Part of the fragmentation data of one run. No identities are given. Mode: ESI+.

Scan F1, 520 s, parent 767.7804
767.7811: 100.0
765.5226: 10.1
765.2684: 17.9
765.0215: 36.3
764.7708: 27.7
764.5226: 19.4
687.4493: 8.5
686.4410: 29.5
685.4391: 65.9
102.0921: 8.8

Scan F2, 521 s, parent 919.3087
919.3077: 100.0
900.6249: 11.3
900.2962: 9.7
899.9598: 27.8
899.6285: 20.9
899.1365: 4.4
898.8702: 6.1
898.3809: 6.2
782.5378: 4.4
612.4087: 5.2

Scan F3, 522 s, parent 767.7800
767.7788: 100.0
765.5248: 10.1
765.2741: 19.1
765.0209: 31.8
764.7706: 32.5
764.5197: 18.2
687.4523: 7.0
686.4421: 31.7
685.4385: 68.6
102.0916: 6.7

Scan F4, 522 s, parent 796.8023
796.8016: 100.0
794.0496: 14.2
793.7994: 27.8
793.5487: 54.2
793.2964: 43.6
793.0468: 13.5
782.7934: 16.7
782.5397: 30.9
782.2897: 40.3
782.0383: 18.7

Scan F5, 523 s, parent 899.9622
899.9633: 100.0
898.3799: 14.8
898.1270: 7.4
856.3466: 3.6
855.5837: 4.5
811.3122: 3.7
612.4163: 3.3
525.3459: 4.1
496.3295: 4.4
467.2996: 4.6

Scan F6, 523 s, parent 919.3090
919.3097: 100.0
900.6345: 10.3
900.2975: 11.1
899.9595: 19.2
899.6209: 15.2
898.8862: 4.5
898.6221: 4.1
898.3907: 5.7
525.3511: 4.5
496.3245: 3.8

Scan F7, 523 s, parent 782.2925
782.2916: 100.0
779.7870: 4.2
779.5322: 7.2
779.2835: 6.9
779.0300: 4.7
768.2828: 4.0
768.0298: 7.7
767.7794: 8.0
767.5325: 5.7
641.4385: 2.7

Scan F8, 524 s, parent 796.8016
796.8022: 100.0
794.0502: 17.7
793.7997: 37.9
793.5497: 43.8
793.2990: 36.0
793.0403: 20.1
782.7949: 20.4
782.5408: 28.2
782.2918: 39.3
782.0421: 26.0

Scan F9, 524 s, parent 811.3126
811.3134: 100.0
808.5584: 17.9
808.3102: 28.1
808.0643: 40.7
807.8116: 30.9
796.8051: 22.0
793.5503: 22.1
768.0353: 23.2
767.7783: 23.5
767.5245: 19.0

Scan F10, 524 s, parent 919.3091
919.3111: 100.0
915.8585: 6.4
900.9662: 4.4
900.6293: 8.6
900.2991: 18.9
899.9546: 26.2
899.6277: 20.5
898.8745: 4.7
898.6277: 7.2
782.0386: 4.5

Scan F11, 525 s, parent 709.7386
709.7363: 100.0
706.9821: 22.4
706.7348: 36.7
706.4833: 54.8
706.2304: 51.7
695.2256: 21.5
663.4516: 40.6
607.3886: 47.8
551.3264: 40.6
495.2670: 25.4

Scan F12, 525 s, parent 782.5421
782.5409: 100.0
779.7811: 5.7
779.5328: 7.0
779.2806: 10.4
779.0307: 4.5
768.5300: 4.4
768.2816: 6.9
768.0313: 9.7
767.7819: 10.0
767.5250: 5.8

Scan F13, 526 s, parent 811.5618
811.5639: 100.0
808.5550: 17.7
808.3069: 26.5
808.0583: 28.5
807.8086: 23.6
797.0517: 18.1
796.8012: 21.8
768.0270: 19.0
767.7786: 22.4
767.5242: 16.4

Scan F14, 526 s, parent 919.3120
919.3087: 100.0
900.9568: 5.0
900.6320: 6.0
900.2935: 13.0
899.9601: 18.2
899.6302: 12.5
898.8758: 6.2
898.6281: 5.9
853.5917: 4.0
496.3246: 4.9

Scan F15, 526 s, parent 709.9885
709.9880: 100.0
706.9822: 21.6
706.7389: 28.7
706.4830: 51.4
695.4744: 25.2
694.9697: 26.1
663.4570: 41.4
607.3947: 33.7
559.5104: 26.4
551.3287: 33.5

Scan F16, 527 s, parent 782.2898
782.2886: 100.0
779.7785: 3.7
779.5278: 6.5
779.2827: 10.5
779.0327: 5.8
768.2820: 5.0
768.0269: 10.2
767.7780: 7.4
767.5306: 5.4
641.4370: 3.8

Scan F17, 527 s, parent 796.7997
796.8012: 100.0
794.0444: 17.0
793.7917: 44.1
793.5463: 56.8
793.2941: 51.9
793.0465: 20.2
782.7896: 27.2
782.5402: 47.6
782.2897: 41.0
782.0372: 24.4

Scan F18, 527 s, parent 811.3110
811.3104: 100.0
808.3079: 26.5
808.0572: 31.8
807.8063: 31.9
797.0470: 17.5
796.8005: 21.2
768.2812: 15.7
768.0284: 15.7
767.7799: 21.5
767.5262: 17.9

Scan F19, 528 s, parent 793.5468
793.5496: 100.0
791.0419: 20.3
790.7845: 18.4
790.5385: 46.4
790.2860: 47.1
790.0334: 25.7
782.5394: 17.6
782.2869: 27.8
782.0339: 33.7
775.7780: 18.6

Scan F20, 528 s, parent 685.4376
685.4371: 100.0

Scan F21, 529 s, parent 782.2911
782.2888: 100.0
779.7847: 3.8
779.5361: 6.0
779.2792: 5.7
779.0281: 4.7
768.2855: 4.0
768.0296: 6.4
767.7767: 5.8
767.5261: 4.3
496.3273: 2.8

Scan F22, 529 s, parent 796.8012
796.8008: 100.0
794.0493: 23.1
793.7992: 33.8
793.5466: 58.8
793.2944: 48.9
793.0438: 26.0
782.7917: 24.3
782.5388: 45.5
782.2894: 39.8
782.0391: 20.2

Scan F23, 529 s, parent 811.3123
811.3121: 100.0
808.3113: 29.4
808.0540: 44.4
807.8073: 39.8
797.0558: 25.8
796.8007: 25.3
793.2960: 25.1
768.0296: 30.9
767.7779: 32.5
767.5280: 22.4

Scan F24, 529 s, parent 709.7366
709.7344: 100.0
706.7305: 30.6
706.4824: 46.3
706.2300: 61.2
695.4717: 23.7
695.2215: 21.3
694.9767: 23.3
663.4525: 26.3
607.3898: 32.1
551.3282: 29.3

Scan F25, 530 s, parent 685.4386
685.4380: 100.0

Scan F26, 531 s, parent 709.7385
709.7335: 100.0
706.7360: 38.5
706.4871: 35.4
706.2360: 52.3
695.2324: 18.5
694.9699: 17.4
663.4502: 30.0
607.3881: 37.4
551.3305: 27.2
495.2650: 24.4

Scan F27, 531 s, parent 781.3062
779.7806: 60.9
779.5325: 99.5
779.2813: 100.0
779.0335: 62.2
768.2784: 32.6
767.7734: 38.4
764.7735: 32.9
764.5258: 29.4
612.9116: 27.0
438.2799: 42.1

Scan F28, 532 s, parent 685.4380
685.4377: 100.0

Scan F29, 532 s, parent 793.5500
793.5462: 100.0
791.0375: 19.6
790.7912: 43.6
790.5387: 46.8
790.2922: 41.3
790.0434: 28.6
782.5432: 24.7
782.2929: 31.5
782.0396: 25.6
641.4315: 18.2

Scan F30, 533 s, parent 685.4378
685.4378: 100.0

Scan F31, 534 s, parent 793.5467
793.5477: 100.0
790.7789: 18.3
790.5419: 42.6
790.2884: 35.4
790.0381: 23.6
782.2908: 19.2
782.0419: 17.9
776.2804: 14.0
754.0154: 14.8
554.3716: 16.1

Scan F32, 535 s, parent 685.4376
685.4371: 100.0
519.2590: 0.7

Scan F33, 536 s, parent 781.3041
779.7844: 65.2
779.5300: 83.4
779.2803: 100.0
779.0333: 67.4
768.2804: 39.9
768.0291: 56.2
767.7759: 48.9
767.5253: 44.3
757.5133: 35.0
493.3272: 37.7

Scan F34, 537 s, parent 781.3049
779.7817: 64.3
779.5360: 100.0
779.2815: 91.2
779.0305: 61.7
778.5286: 40.5
768.0314: 63.7
767.7757: 68.8
767.5318: 43.4
757.5214: 41.6
554.3708: 39.9

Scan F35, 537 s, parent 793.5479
793.5479: 100.0
791.0403: 18.7
790.7900: 29.5
790.5363: 38.5
790.2883: 55.2
790.0381: 32.0
782.5439: 31.0
782.2892: 32.7
782.0387: 13.8
776.0301: 14.6

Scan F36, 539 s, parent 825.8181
825.8231: 55.2
823.5620: 33.0
822.5691: 38.8
811.5636: 32.9
811.3129: 29.6
783.0427: 32.6
782.7936: 65.5
782.5428: 79.9
782.2917: 100.0
782.0416: 61.1

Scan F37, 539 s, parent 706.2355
706.2316: 100.0
695.2220: 11.8
664.4544: 11.2
663.4580: 30.0
608.3962: 14.3
607.3901: 31.0
551.3282: 21.7
496.3303: 15.5
467.3040: 13.0
117.0549: 11.2

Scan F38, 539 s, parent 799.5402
797.5550: 32.3
797.3053: 66.0
797.0533: 93.8
796.8019: 100.0
796.5513: 61.9
783.0460: 14.0
782.7919: 20.7
782.5425: 30.7
782.2928: 41.8
782.0386: 26.7

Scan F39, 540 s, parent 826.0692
826.0747: 39.5
823.5577: 26.0
823.3080: 24.1
823.0598: 28.0
811.5641: 23.1
783.0454: 28.8
782.7921: 45.0
782.5420: 79.7
782.2916: 100.0
782.0410: 47.0

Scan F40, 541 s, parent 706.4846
706.4827: 100.0
694.9757: 9.9
664.4546: 12.5
663.4556: 32.0
607.3943: 29.3
552.3322: 9.0
551.3257: 32.2
525.3468: 8.2
496.3173: 8.6
495.2654: 12.0

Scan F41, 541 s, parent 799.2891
797.5511: 38.0
797.3024: 76.2
797.0516: 96.3
796.8013: 100.0
796.5504: 69.3
783.0465: 18.1
782.7910: 26.3
782.5402: 40.5
782.2909: 42.7
782.0413: 27.7

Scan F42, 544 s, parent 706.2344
706.2344: 100.0
695.2208: 17.7
694.9740: 25.1
664.4645: 13.8
663.4516: 24.5
607.3931: 32.6
552.3296: 9.7
495.2631: 9.9
438.2835: 11.3
186.9717: 9.9

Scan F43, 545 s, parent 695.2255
695.2251: 100.0
692.4497: 1.8
680.7167: 3.9
612.4175: 2.0
554.3662: 2.5
496.3229: 3.1
467.2991: 3.0
409.2556: 2.2
186.9698: 2.0
104.9562: 1.6

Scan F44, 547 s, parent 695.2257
695.2252: 100.0
692.4711: 2.3
680.7134: 3.4
680.4601: 2.6
554.8763: 2.1
525.3531: 2.2
496.3239: 2.4
438.2856: 2.7
409.7610: 1.9
186.9715: 3.2

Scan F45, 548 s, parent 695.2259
695.2245: 100.0
681.2083: 2.6
680.9643: 3.0
680.7121: 2.1
554.3738: 3.3
525.3458: 2.7
467.3034: 3.3
409.2574: 2.2
380.2354: 2.4
371.2363: 2.1

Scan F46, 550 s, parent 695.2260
695.2241: 100.0
692.2578: 1.6
680.9600: 1.7
680.7136: 3.9
680.4659: 2.7
496.3246: 3.0
438.7842: 1.8
380.2407: 2.0
228.9614: 1.6
186.9727: 1.6

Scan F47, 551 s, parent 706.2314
706.2343: 100.0
695.4755: 10.5
695.2255: 13.5
694.9706: 10.1
664.4549: 8.0
663.4531: 8.5
583.3962: 10.8
268.9778: 7.9
214.9465: 7.4
184.8636: 9.0

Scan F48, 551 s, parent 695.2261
695.2265: 100.0
680.7130: 3.2
680.4642: 1.9
615.5779: 1.7
583.3818: 1.6
525.3484: 2.1
438.2783: 1.6
228.9631: 2.3
186.9680: 2.0
186.1007: 1.8

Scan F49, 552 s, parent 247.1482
184.8652: 5.2
165.0852: 5.8
148.0586: 31.0
125.0585: 5.1
124.0541: 100.0
107.0244: 10.1
83.0196: 5.4

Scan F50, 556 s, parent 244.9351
184.8619: 4.2
165.0850: 7.3
148.0571: 20.9
125.0551: 4.3
124.0541: 100.0
107.0255: 8.2
104.9554: 5.5
83.0209: 5.5
80.9073: 11.8

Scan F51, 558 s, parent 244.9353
165.0851: 6.7
148.0574: 20.6
124.0541: 100.0
107.0243: 10.5
80.9071: 10.2

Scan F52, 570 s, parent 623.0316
623.0320: 78.5
558.0143: 31.0
540.0028: 100.0
477.9852: 37.7
475.9893: 21.7
455.9810: 21.1
415.9639: 16.1
413.9679: 14.3
393.9615: 23.6
331.9418: 13.3

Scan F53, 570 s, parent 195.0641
195.0633: 13.0
168.9528: 12.3
150.9401: 86.1
142.9236: 24.4
138.0357: 39.3
132.9267: 100.0
114.9133: 12.3
111.9496: 14.4
90.9090: 11.6
72.8951: 23.2

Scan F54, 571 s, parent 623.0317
623.0314: 77.2
558.0142: 29.2
540.0037: 100.0
477.9849: 40.4
475.9886: 24.2
455.9818: 20.9
415.9646: 12.3
413.9678: 14.6
393.9615: 25.5
331.9415: 12.7

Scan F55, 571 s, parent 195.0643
173.9576: 10.6
155.9462: 14.0
150.9396: 87.7
142.9238: 25.9
138.0354: 29.7
132.9268: 100.0
114.9132: 12.3
90.9092: 10.1
72.8952: 27.7
70.9155: 14.7

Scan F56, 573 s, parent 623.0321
623.0308: 78.6
558.0134: 33.3
540.0032: 100.0
477.9846: 41.9
475.9879: 24.0
455.9818: 19.9
415.9651: 15.7
413.9694: 17.1
393.9627: 27.1
331.9420: 13.5

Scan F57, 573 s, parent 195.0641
155.9461: 13.6
150.9400: 90.4
142.9237: 24.3
138.0355: 22.7
132.9268: 100.0
114.9131: 13.0
111.9499: 10.9
90.9091: 9.4
72.8951: 34.4
70.9154: 16.8

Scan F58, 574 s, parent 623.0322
623.0319: 78.5
558.0151: 35.7
540.0037: 100.0
477.9839: 42.0
475.9885: 26.2
455.9817: 20.8
415.9649: 15.6
413.9698: 16.5
393.9621: 25.5
331.9426: 13.4

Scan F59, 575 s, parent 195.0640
173.9583: 10.2
155.9455: 9.8
150.9397: 90.3
142.9242: 22.2
138.0354: 28.7
132.9266: 100.0
114.9131: 15.3
90.9092: 10.8
72.8949: 30.2
70.9152: 20.7

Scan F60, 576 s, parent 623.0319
623.0315: 83.0
558.0145: 31.2
540.0031: 100.0
477.9836: 39.3
475.9884: 23.6
455.9810: 19.7
415.9648: 16.1
413.9689: 19.0
393.9618: 23.9
331.9413: 12.6

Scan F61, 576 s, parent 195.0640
173.9593: 10.2
155.9459: 12.5
150.9398: 91.6
142.9238: 28.5
138.0353: 30.2
132.9267: 100.0
114.9132: 11.1
111.9496: 12.7
72.8948: 32.5
70.9153: 17.2

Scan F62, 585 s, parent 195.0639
195.0635: 25.9
155.9456: 12.1
150.9400: 86.1
142.9236: 22.8
138.0356: 100.0
132.9268: 89.4
123.0098: 12.7
110.0361: 22.8
72.8948: 34.5
70.9154: 16.4

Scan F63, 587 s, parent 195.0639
195.0635: 29.5
150.9398: 70.6
142.9235: 20.4
138.0353: 100.0
132.9265: 83.3
123.0096: 17.2
110.0364: 30.8
90.9090: 10.4
72.8949: 29.5
70.9152: 14.0

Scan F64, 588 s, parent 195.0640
195.0642: 24.8
150.9398: 68.1
142.9234: 17.1
138.0356: 100.0
132.9267: 66.3
123.0101: 19.1
114.9135: 10.1
110.0365: 28.3
72.8948: 27.7
70.9151: 13.9

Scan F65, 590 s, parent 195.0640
195.0637: 28.4
150.9397: 52.2
142.9238: 15.8
138.0352: 100.0
132.9267: 54.6
123.0098: 17.5
110.0360: 26.3
83.0209: 8.6
72.8950: 21.9
70.9150: 10.6

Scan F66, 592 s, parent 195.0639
195.0637: 26.2
150.9398: 50.4
142.9236: 12.8
138.0356: 100.0
132.9267: 50.0
123.0098: 17.1
114.9135: 9.6
110.0363: 29.0
72.8949: 22.5
70.9156: 10.9

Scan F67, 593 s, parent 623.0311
623.0312: 78.8
558.0146: 33.7
540.0034: 100.0
477.9840: 35.7
475.9884: 25.1
455.9810: 20.6
415.9650: 14.0
413.9692: 16.4
393.9616: 25.0
331.9411: 14.9

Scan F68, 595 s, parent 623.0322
623.0319: 81.5
558.0140: 32.3
540.0031: 100.0
477.9837: 38.7
475.9881: 26.0
455.9810: 20.3
415.9646: 14.6
413.9691: 15.5
393.9615: 24.9
331.9417: 13.3

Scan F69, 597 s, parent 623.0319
623.0311: 82.2
558.0152: 33.2
540.0032: 100.0
477.9843: 40.0
475.9881: 22.7
455.9817: 21.8
415.9651: 16.4
413.9692: 15.5
393.9624: 23.1
331.9420: 15.1

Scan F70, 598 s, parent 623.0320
623.0311: 77.8
558.0146: 33.9
540.0032: 100.0
477.9842: 39.6
475.9888: 24.4
455.9820: 22.6
415.9648: 13.5
413.9683: 17.3
393.9611: 25.9
331.9416: 14.1

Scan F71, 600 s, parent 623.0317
623.0312: 81.1
558.0150: 34.0
540.0034: 100.0
477.9841: 40.2
475.9896: 24.8
455.9815: 21.5
415.9650: 13.3
413.9682: 16.4
393.9621: 25.1
331.9419: 15.2

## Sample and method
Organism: Paenibacillus
Instrument: impact HD
Time: 96 h
Medium: Nutrient Broth
Material: bacterial culture extract
Title: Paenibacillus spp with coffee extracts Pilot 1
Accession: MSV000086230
